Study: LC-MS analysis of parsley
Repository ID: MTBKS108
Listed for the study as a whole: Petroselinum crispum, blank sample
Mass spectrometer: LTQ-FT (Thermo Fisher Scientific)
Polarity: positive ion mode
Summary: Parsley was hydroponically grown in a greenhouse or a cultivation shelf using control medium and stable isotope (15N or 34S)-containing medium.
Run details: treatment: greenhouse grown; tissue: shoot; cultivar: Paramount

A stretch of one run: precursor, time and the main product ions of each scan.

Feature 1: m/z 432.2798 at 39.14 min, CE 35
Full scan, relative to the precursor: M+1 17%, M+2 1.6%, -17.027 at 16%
415.217 100

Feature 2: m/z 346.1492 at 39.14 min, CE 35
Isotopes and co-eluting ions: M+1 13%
162.898 4
166.813 10
292.935 4
328.254 22
328.914 100

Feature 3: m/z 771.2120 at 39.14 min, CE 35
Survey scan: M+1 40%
229.008 3
258.082 4
286.154 8
301.099 100

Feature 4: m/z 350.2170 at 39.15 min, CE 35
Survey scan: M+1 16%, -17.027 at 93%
332.103 100

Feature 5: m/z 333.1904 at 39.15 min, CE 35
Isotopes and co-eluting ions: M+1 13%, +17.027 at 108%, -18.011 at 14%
135.070 22
144.921 8
162.981 9
201.054 4
219.149 3
229.145 4
243.121 5
249.103 6
261.116 22
279.154 60
297.068 99
315.091 100

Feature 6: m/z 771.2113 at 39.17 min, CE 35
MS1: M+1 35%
229.038 4
258.085 4
286.017 8
301.119 100

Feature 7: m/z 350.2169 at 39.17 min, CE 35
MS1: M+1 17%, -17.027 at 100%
332.139 100

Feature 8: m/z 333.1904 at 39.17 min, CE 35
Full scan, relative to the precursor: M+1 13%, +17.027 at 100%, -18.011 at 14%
127.048 4
134.996 20
144.926 10
159.110 3
162.859 8
193.074 4
243.130 10
249.170 6
261.134 25
279.155 63
297.211 79
315.089 100

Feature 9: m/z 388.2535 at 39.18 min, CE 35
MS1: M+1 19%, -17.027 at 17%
371.150 100

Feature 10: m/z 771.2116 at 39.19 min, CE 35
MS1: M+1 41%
258.126 3
286.158 7
301.065 100

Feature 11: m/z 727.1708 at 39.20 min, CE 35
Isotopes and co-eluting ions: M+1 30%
317.107 65
359.171 4
479.046 86
547.194 100
548.271 6
565.094 6

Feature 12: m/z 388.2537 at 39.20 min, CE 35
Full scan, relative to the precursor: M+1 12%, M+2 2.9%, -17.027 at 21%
371.204 100
